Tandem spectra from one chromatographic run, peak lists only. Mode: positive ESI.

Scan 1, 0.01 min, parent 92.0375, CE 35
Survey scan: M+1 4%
(52.019, 100) | (65.027, 21) | (66.022, 7) | (66.997, 5) | (72.876, 5)
(76.030, 4) | (92.037, 10)

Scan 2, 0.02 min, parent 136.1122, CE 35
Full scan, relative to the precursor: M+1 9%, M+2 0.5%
(121.089, 2) | (136.112, 100)

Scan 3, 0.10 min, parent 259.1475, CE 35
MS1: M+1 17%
(57.071, 46) | (161.096, 35) | (171.117, 50) | (189.127, 44) | (199.148, 37)
(213.165, 39) | (217.159, 100) | (231.174, 81) | (241.159, 36) | (256.257, 33)

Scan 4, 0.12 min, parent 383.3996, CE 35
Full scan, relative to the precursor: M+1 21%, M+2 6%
(69.071, 17) | (128.954, 44) | (153.974, 16) | (165.139, 27) | (193.134, 100)
(204.041, 17) | (217.879, 71) | (270.047, 20) | (313.176, 28) | (365.674, 19)

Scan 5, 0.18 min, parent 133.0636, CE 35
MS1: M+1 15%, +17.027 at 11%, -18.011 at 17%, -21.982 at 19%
(55.991, 89) | (76.012, 92) | (81.992, 91) | (93.989, 100)

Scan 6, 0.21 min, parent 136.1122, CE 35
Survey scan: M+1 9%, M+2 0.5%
(121.089, 2) | (136.112, 100)

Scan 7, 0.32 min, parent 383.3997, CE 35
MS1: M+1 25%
(62.983, 16) | (77.953, 14) | (100.979, 14) | (128.954, 56) | (165.139, 21)
(193.134, 100) | (217.880, 87) | (227.215, 14) | (313.176, 19) | (379.260, 20)

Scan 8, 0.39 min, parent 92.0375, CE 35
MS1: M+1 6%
(52.019, 100) | (58.235, 7) | (65.027, 25) | (70.830, 7) | (73.209, 8)
(73.219, 8) | (76.437, 7) | (78.295, 8) | (79.859, 8) | (92.038, 15)

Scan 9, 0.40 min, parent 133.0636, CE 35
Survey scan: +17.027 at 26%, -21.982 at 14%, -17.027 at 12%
(105.070, 100) | (115.059, 99)

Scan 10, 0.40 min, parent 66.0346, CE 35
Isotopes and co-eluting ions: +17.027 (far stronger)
(51.276, 3) | (53.457, 3) | (54.975, 2) | (55.424, 2) | (58.941, 3)
(60.169, 2) | (66.035, 100)

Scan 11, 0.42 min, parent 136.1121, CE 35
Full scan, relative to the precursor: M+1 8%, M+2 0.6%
(121.089, 2) | (136.112, 100)

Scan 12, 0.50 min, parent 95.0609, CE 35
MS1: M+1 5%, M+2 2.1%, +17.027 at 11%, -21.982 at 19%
(53.998, 11) | (54.035, 16) | (67.055, 7) | (68.050, 11) | (72.029, 15)
(95.061, 100)

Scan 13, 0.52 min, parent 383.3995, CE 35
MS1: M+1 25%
(72.900, 14) | (95.968, 14) | (128.954, 52) | (193.134, 100) | (217.796, 84)
(253.044, 16) | (281.080, 15) | (313.175, 31) | (322.325, 16) | (365.207, 23)

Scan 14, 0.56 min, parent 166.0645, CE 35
(100.025, 51) | (102.022, 90) | (107.050, 100) | (118.035, 61) | (120.015, 27)
(120.033, 67) | (125.038, 20) | (143.030, 57) | (149.023, 26) | (161.041, 26)

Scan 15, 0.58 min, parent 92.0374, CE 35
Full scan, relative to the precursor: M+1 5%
(52.019, 100) | (52.982, 7) | (65.027, 22) | (92.037, 21)

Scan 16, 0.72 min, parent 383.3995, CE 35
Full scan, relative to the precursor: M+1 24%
(66.002, 13) | (128.954, 51) | (143.913, 15) | (163.880, 13) | (186.944, 15)
(193.134, 100) | (217.890, 76) | (241.905, 14) | (313.175, 30) | (364.867, 17)

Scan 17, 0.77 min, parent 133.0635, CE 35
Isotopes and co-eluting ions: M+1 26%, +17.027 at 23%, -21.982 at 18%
(55.043, 76) | (73.073, 74) | (103.118, 71) | (109.950, 100)

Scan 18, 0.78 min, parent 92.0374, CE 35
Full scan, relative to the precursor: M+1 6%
(52.019, 100) | (65.027, 22) | (66.022, 8) | (69.997, 7) | (70.050, 10)
(73.005, 7) | (73.023, 7) | (73.035, 7) | (73.037, 8) | (92.037, 11)

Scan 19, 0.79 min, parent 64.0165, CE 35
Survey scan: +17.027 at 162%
(56.666, 37) | (64.019, 100)

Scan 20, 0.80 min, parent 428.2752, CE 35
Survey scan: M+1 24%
(167.021, 26) | (193.134, 38) | (226.845, 35) | (243.813, 35) | (281.068, 32)
(325.330, 100)

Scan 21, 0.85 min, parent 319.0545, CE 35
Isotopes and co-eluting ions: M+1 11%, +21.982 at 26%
(81.070, 3) | (95.086, 4) | (112.074, 6) | (128.954, 11) | (144.993, 33)
(219.211, 3) | (224.857, 3) | (234.077, 100)

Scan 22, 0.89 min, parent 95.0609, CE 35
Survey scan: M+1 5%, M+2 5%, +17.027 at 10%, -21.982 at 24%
(53.998, 9) | (54.035, 19) | (67.055, 9) | (68.050, 13) | (72.029, 19)
(77.993, 5) | (84.905, 4) | (95.061, 100)

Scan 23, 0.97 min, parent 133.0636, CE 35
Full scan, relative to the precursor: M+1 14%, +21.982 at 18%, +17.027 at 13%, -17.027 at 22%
(105.070, 100) | (115.153, 69) | (133.064, 65)

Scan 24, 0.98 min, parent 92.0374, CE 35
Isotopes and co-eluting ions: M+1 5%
(52.019, 100) | (65.027, 20) | (66.022, 8) | (77.008, 8) | (82.935, 6)
(86.933, 8) | (92.037, 15)

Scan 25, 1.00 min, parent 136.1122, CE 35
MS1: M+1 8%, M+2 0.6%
(121.089, 2) | (136.112, 100)

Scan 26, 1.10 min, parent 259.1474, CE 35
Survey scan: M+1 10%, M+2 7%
(76.919, 30) | (121.101, 40) | (133.101, 56) | (171.117, 40) | (189.163, 38)
(194.043, 36) | (205.997, 31) | (213.164, 50) | (217.159, 100) | (231.174, 70)

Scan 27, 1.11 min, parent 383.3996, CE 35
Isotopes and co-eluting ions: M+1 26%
(65.035, 13) | (95.086, 14) | (121.029, 16) | (128.954, 39) | (193.134, 100)
(217.812, 59) | (219.170, 13) | (256.900, 13) | (313.176, 23) | (365.206, 14)

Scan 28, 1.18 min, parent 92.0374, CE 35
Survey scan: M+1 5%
(52.019, 100) | (65.027, 19) | (66.972, 5) | (92.037, 15)

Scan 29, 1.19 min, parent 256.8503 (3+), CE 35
(81.071, 31) | (102.092, 100) | (123.117, 64) | (193.138, 100) | (202.107, 37)
(216.638, 36) | (223.488, 19) | (256.851, 30) | (302.195, 46) | (345.239, 18)

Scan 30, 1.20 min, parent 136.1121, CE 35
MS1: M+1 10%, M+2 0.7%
(121.089, 2) | (136.112, 100)

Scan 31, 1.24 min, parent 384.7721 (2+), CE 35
(81.071, 13) | (84.081, 13) | (102.092, 77) | (123.117, 18) | (196.170, 9)
(202.108, 14) | (213.196, 9) | (214.503, 12) | (384.772, 100) | (585.376, 9)

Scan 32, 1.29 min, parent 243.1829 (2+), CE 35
(62.061, 13) | (81.071, 13) | (102.092, 100) | (123.117, 36) | (193.139, 27)
(202.107, 8) | (217.042, 13) | (226.180, 19) | (243.183, 97) | (302.196, 33)

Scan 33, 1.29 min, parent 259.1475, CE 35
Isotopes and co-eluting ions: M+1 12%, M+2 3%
(57.071, 12) | (117.032, 10) | (157.102, 10) | (173.132, 14) | (189.163, 10)
(199.149, 10) | (213.164, 11) | (214.861, 100) | (217.159, 25) | (231.174, 12)

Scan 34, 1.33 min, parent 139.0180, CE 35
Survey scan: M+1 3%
(56.966, 100) | (75.891, 34) | (111.055, 36) | (121.040, 54)

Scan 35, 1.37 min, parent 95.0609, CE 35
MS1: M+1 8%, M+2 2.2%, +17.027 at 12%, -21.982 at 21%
(53.998, 13) | (54.035, 24) | (67.055, 12) | (68.050, 10) | (72.028, 18)
(81.034, 6) | (95.061, 100)

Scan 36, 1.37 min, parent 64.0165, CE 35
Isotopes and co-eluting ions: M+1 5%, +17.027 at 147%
(61.614, 98) | (64.019, 100)

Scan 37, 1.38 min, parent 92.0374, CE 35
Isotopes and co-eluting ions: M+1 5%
(52.019, 100) | (58.063, 5) | (65.027, 18) | (70.097, 6) | (73.102, 6)
(92.037, 14)

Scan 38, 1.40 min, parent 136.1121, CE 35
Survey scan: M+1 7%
(121.089, 2) | (136.112, 100)

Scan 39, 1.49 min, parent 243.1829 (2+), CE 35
(62.061, 15) | (81.071, 10) | (102.092, 91) | (123.117, 31) | (169.086, 8)
(193.139, 25) | (202.107, 10) | (226.180, 19) | (243.183, 100) | (302.196, 31)

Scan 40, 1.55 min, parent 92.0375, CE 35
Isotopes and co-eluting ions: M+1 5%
(52.019, 100) | (65.027, 20) | (76.344, 6) | (84.525, 6) | (92.037, 12)

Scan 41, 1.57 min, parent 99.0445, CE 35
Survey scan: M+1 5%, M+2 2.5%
(55.019, 73) | (58.066, 2) | (99.045, 100)

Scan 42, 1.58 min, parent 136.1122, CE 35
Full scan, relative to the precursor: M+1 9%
(121.089, 2) | (136.112, 100)

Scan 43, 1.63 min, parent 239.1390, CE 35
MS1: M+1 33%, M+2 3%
(56.050, 18) | (148.112, 11) | (164.107, 6) | (165.139, 15) | (166.123, 7)
(176.107, 13) | (193.134, 89) | (212.128, 14) | (221.129, 21) | (239.139, 100)

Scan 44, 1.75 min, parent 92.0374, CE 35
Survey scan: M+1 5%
(52.019, 100) | (62.915, 7) | (65.027, 21) | (66.022, 9) | (72.954, 8)
(78.897, 6) | (92.037, 16)

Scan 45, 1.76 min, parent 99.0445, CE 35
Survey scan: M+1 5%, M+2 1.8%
(55.019, 54) | (58.066, 100) | (99.045, 76)

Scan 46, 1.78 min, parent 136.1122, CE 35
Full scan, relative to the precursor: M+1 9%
(121.089, 2) | (136.112, 100)

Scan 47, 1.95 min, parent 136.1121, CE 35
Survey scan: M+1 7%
(121.089, 2) | (136.112, 100)

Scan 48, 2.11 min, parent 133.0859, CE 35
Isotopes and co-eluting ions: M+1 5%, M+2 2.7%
(61.027, 8) | (82.892, 8) | (89.060, 100) | (105.070, 35)

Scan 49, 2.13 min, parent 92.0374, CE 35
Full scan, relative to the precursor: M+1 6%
(52.019, 100) | (65.027, 17) | (66.022, 8) | (92.037, 13)

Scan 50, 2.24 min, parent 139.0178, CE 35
(56.966, 98) | (64.096, 44) | (69.046, 99) | (71.013, 45) | (75.054, 59)
(97.065, 49) | (111.056, 100) | (111.092, 59) | (121.040, 68) | (128.922, 44)

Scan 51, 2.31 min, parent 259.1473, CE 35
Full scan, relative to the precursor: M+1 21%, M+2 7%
(81.070, 73) | (99.044, 42) | (127.040, 37) | (133.101, 36) | (155.070, 42)
(157.101, 42) | (175.112, 40) | (183.065, 53) | (203.108, 36) | (217.159, 100)

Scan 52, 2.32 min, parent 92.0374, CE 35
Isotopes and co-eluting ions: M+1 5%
(52.019, 100) | (56.917, 7) | (61.945, 6) | (65.027, 19) | (68.953, 6)
(72.978, 8) | (73.015, 7) | (92.037, 15)

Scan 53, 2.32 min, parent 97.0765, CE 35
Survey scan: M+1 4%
(56.050, 3) | (70.066, 1) | (79.055, 1) | (97.076, 100)

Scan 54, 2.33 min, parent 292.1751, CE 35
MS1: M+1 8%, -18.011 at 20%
(89.060, 35) | (99.044, 54) | (114.092, 51) | (153.054, 54) | (171.065, 59)
(199.060, 63) | (220.112, 95) | (220.125, 59) | (257.101, 100) | (292.174, 46)

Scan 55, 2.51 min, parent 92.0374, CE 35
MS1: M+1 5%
(52.019, 100) | (65.027, 17) | (66.022, 8) | (67.059, 8) | (72.877, 8)
(92.037, 10)

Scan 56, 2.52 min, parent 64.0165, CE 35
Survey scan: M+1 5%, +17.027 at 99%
(51.615, 100) | (57.014, 86) | (57.062, 93) | (58.408, 89) | (64.019, 91)

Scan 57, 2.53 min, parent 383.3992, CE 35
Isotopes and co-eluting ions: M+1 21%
(104.929, 18) | (126.139, 18) | (128.954, 20) | (145.086, 24) | (193.134, 100)
(226.856, 19) | (244.935, 20) | (272.251, 21) | (313.175, 33) | (365.206, 30)

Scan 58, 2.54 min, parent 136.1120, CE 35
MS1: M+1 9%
(121.089, 2) | (136.112, 100)

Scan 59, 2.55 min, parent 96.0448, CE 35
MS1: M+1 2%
(68.050, 2) | (79.055, 1) | (81.058, 1) | (96.045, 100)

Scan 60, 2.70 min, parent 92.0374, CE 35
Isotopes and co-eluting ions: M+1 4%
(52.019, 100) | (65.027, 24) | (66.022, 8) | (79.095, 6) | (92.037, 15)

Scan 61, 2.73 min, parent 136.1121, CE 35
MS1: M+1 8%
(121.089, 2) | (136.112, 100)

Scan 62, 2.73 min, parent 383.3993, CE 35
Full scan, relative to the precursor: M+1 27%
(93.929, 18) | (111.959, 17) | (128.954, 43) | (165.139, 18) | (193.134, 100)
(216.926, 87) | (216.939, 23) | (271.714, 24) | (288.871, 17) | (313.176, 31)

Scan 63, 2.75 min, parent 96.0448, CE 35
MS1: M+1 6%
(68.050, 3) | (79.055, 1) | (81.058, 1) | (96.045, 100)

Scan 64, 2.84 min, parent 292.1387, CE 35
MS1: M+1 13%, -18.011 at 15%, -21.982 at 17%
(96.905, 15) | (104.921, 16) | (117.951, 14) | (123.023, 13) | (128.953, 19)
(216.870, 100) | (260.188, 17) | (285.189, 17)

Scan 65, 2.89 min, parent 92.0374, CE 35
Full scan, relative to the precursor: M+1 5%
(52.019, 100) | (61.887, 6) | (65.027, 25) | (66.022, 7) | (74.069, 6)
(92.038, 9)

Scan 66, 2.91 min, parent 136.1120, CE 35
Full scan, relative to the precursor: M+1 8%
(121.089, 2) | (136.112, 100)

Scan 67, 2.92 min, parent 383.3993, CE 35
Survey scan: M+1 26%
(71.034, 16) | (124.955, 15) | (128.953, 36) | (145.086, 22) | (193.134, 76)
(215.077, 100) | (215.090, 58) | (271.935, 22) | (278.922, 15) | (313.176, 31)

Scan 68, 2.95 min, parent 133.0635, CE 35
(88.105, 100) | (131.093, 96)

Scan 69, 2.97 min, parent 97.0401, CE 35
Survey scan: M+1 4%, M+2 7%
(69.045, 29) | (97.040, 100)

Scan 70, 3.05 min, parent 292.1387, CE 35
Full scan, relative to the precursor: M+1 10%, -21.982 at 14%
(51.721, 43) | (56.898, 50) | (66.570, 45) | (69.370, 45) | (81.798, 45)
(123.652, 48) | (128.953, 51) | (144.603, 49) | (150.490, 44) | (234.077, 100)

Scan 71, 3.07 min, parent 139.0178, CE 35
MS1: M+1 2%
(56.965, 67) | (78.905, 31) | (81.045, 42) | (94.066, 68) | (96.045, 34)
(97.066, 27) | (104.050, 62) | (121.040, 61) | (121.076, 100) | (121.942, 36)

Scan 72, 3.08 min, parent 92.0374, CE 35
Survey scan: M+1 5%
(52.019, 100) | (65.027, 16) | (66.022, 9) | (69.099, 7) | (75.976, 7)
(76.020, 8) | (92.037, 15)

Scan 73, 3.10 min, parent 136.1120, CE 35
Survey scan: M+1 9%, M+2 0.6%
(121.089, 2) | (136.112, 100)

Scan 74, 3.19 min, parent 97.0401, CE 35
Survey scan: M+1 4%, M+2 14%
(69.045, 28) | (97.040, 100)

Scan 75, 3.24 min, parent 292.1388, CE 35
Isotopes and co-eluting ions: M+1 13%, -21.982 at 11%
(63.892, 100) | (64.018, 83) | (114.890, 93) | (152.138, 92)

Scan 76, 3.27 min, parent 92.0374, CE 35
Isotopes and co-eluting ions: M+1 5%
(52.019, 100) | (65.027, 17) | (66.022, 7) | (70.948, 6) | (92.037, 10)

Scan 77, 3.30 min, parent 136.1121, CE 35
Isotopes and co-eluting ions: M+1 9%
(121.089, 2) | (136.112, 100)

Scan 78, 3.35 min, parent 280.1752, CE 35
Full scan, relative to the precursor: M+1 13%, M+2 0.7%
(94.988, 21) | (114.129, 19) | (149.023, 27) | (218.128, 100) | (221.001, 23)
(238.094, 50) | (239.139, 40) | (276.222, 20)

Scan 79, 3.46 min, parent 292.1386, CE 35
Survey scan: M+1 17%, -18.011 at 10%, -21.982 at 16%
(69.036, 52) | (73.890, 64) | (233.196, 62) | (234.077, 100)

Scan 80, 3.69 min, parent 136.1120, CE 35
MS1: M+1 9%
(121.089, 2) | (136.112, 100)

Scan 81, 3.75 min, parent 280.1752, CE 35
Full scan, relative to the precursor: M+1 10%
(62.982, 70) | (83.086, 60) | (122.026, 59) | (149.023, 68) | (150.026, 80)
(220.083, 83) | (222.117, 59) | (232.250, 61) | (238.094, 97) | (239.139, 100)

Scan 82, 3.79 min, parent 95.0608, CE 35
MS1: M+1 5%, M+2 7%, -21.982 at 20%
(53.998, 7) | (54.035, 23) | (60.060, 4) | (67.055, 13) | (68.050, 15)
(72.029, 23) | (95.061, 100)

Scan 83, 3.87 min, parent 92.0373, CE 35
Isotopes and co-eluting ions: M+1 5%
(52.019, 100) | (65.027, 15) | (76.084, 6) | (92.037, 13)

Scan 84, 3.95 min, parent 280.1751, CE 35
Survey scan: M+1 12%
(59.904, 23) | (62.982, 25) | (78.904, 20) | (149.023, 35) | (172.802, 17)
(179.072, 20) | (217.201, 100) | (239.139, 42) | (278.329, 19)

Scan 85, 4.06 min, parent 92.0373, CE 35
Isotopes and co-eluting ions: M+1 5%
(52.019, 100) | (54.830, 8) | (65.027, 23) | (72.773, 7) | (72.822, 7)
(73.481, 8) | (78.969, 7) | (80.253, 7)

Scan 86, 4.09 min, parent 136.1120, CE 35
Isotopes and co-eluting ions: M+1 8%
(121.089, 2) | (136.112, 100)

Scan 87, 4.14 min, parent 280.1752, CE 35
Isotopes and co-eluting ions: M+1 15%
(112.851, 43) | (149.024, 83) | (150.027, 67) | (211.997, 45) | (222.764, 50)
(239.138, 100)

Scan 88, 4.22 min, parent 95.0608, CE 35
(53.998, 11) | (54.035, 19) | (67.055, 13) | (68.050, 9) | (72.029, 25)
(77.993, 6) | (81.034, 6) | (95.061, 100)

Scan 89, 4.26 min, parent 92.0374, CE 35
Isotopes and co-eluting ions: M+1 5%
(52.019, 100) | (65.027, 11) | (68.925, 5) | (92.037, 11)

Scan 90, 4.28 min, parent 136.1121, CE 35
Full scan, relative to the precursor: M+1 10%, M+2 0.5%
(121.089, 2) | (136.112, 100)

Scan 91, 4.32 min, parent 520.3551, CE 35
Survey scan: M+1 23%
(70.964, 23) | (103.964, 25) | (246.263, 30) | (251.047, 100) | (307.109, 64)
(309.070, 27) | (361.400, 25) | (363.172, 81) | (419.233, 66) | (475.297, 34)

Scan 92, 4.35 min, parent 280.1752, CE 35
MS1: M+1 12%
(67.972, 57) | (75.899, 62) | (150.027, 100) | (204.238, 69) | (239.138, 80)
(241.007, 65)

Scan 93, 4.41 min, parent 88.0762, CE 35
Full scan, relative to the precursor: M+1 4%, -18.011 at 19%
(70.066, 41) | (71.050, 2) | (71.069, 3) | (88.076, 100)

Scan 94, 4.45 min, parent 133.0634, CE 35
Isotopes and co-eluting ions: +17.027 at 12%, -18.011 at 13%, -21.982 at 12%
(78.964, 57) | (79.911, 56) | (88.022, 66) | (105.070, 98) | (133.064, 100)

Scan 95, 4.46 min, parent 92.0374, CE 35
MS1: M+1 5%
(52.019, 100) | (65.027, 19) | (66.022, 6) | (66.913, 6) | (66.964, 6)
(67.050, 7) | (75.880, 9) | (75.973, 7) | (92.037, 13)

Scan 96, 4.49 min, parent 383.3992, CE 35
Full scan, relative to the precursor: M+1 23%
(67.942, 16) | (91.092, 16) | (128.954, 25) | (193.134, 100) | (204.840, 18)
(218.035, 22) | (218.046, 93) | (313.176, 44) | (327.155, 16) | (364.864, 25)

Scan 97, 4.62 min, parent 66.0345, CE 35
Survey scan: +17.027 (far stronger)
(52.917, 2) | (54.669, 2) | (62.403, 2) | (63.967, 2) | (66.035, 100)

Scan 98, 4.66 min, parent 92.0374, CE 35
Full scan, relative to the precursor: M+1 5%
(52.019, 100) | (58.756, 7) | (65.027, 17) | (67.276, 7) | (69.792, 6)
(69.802, 7) | (72.796, 8) | (72.813, 7) | (74.293, 7) | (92.037, 13)

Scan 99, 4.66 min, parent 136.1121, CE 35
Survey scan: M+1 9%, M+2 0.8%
(121.089, 2) | (136.112, 100)

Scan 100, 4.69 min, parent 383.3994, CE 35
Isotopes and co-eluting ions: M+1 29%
(104.136, 16) | (128.954, 19) | (134.966, 15) | (143.907, 14) | (165.139, 20)
(193.134, 100) | (218.041, 60) | (238.059, 16) | (309.862, 14) | (313.175, 36)

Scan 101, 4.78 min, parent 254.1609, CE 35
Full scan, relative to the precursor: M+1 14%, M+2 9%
(128.954, 6) | (149.071, 12) | (175.051, 4) | (192.077, 100) | (209.104, 93)

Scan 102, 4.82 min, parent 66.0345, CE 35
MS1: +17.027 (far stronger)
(51.677, 2) | (52.600, 3) | (58.441, 2) | (58.467, 3) | (66.035, 100)

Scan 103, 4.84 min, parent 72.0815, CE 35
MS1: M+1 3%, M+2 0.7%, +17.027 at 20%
(53.039, 1) | (55.055, 20) | (56.050, 1) | (57.058, 8) | (72.081, 100)

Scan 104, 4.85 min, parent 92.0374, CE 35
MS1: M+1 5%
(52.019, 100) | (58.019, 7) | (65.027, 18) | (66.022, 8) | (83.017, 7)
(86.960, 8) | (92.038, 10)

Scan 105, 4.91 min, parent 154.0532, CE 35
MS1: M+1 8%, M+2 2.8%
(58.066, 40) | (59.074, 11) | (72.082, 13) | (108.081, 1) | (109.065, 2)
(126.092, 2) | (154.053, 100)

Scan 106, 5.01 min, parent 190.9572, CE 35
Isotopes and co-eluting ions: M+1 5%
(108.905, 100) | (149.931, 38) | (167.941, 37) | (190.957, 9)

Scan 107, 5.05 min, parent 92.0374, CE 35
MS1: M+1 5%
(52.019, 100) | (63.021, 5) | (65.027, 21) | (66.022, 9) | (66.901, 7)
(75.889, 7) | (75.914, 8) | (92.037, 14)

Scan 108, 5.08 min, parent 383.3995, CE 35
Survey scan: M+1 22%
(104.914, 21) | (127.931, 21) | (128.954, 29) | (193.134, 100) | (217.816, 96)
(227.912, 21) | (271.757, 22) | (301.978, 27) | (313.176, 34) | (328.863, 21)

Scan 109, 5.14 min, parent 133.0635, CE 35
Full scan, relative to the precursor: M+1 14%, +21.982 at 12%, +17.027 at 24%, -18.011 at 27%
(68.549, 68) | (69.268, 77) | (75.367, 75) | (75.415, 100) | (77.854, 72)
(85.604, 66) | (91.777, 72) | (97.436, 69) | (109.725, 73) | (133.064, 93)

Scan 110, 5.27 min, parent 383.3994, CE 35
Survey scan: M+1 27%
(128.954, 27) | (149.852, 20) | (165.139, 30) | (190.158, 19) | (193.134, 100)
(198.112, 17) | (217.811, 87) | (274.869, 17) | (313.176, 48) | (365.206, 24)

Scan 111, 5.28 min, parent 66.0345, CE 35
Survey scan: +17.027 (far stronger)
(61.302, 2) | (61.373, 2) | (63.826, 3) | (63.865, 3) | (66.035, 100)

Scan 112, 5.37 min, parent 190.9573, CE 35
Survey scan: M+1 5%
(108.905, 100) | (149.931, 41) | (167.941, 41) | (190.957, 11)

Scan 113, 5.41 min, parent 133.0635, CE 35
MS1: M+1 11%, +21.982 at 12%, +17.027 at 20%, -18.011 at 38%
(94.970, 47) | (105.070, 100) | (108.909, 45) | (133.064, 50)

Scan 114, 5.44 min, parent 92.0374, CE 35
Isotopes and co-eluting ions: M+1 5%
(52.019, 100) | (52.912, 10) | (65.015, 8) | (65.027, 20) | (92.037, 14)

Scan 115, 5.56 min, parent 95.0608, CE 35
(53.998, 7) | (54.035, 15) | (55.053, 4) | (67.055, 12) | (68.050, 9)
(72.027, 3) | (72.028, 21) | (75.875, 4) | (75.901, 4) | (95.061, 100)

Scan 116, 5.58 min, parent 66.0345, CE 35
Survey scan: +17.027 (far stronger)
(51.286, 2) | (61.768, 2) | (63.915, 2) | (66.035, 100)

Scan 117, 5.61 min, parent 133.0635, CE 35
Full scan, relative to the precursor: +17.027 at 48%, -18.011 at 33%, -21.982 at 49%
(57.912, 62) | (88.022, 81) | (105.070, 100)

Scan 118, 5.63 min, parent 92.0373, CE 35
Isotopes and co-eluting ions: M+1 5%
(50.945, 8) | (52.019, 100) | (55.006, 7) | (61.955, 8) | (65.027, 19)
(69.897, 8) | (72.903, 8) | (92.037, 18)

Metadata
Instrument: Q Exactive
Study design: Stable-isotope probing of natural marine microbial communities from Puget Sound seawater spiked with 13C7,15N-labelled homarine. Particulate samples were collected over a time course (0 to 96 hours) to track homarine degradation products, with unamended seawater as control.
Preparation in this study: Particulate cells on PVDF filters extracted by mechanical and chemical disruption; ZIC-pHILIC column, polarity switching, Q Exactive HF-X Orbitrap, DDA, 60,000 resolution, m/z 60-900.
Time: 6 hours
Method: HILIC positive mode DDA
Latitude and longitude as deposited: 48.15 N, 123.01 W
Setting: Puget Sound seawater, 8 m depth, summer
Dose: 90 nM
Material: marine particulate matter on filter
Treatment: 13C7,15N-labelled homarine
Project: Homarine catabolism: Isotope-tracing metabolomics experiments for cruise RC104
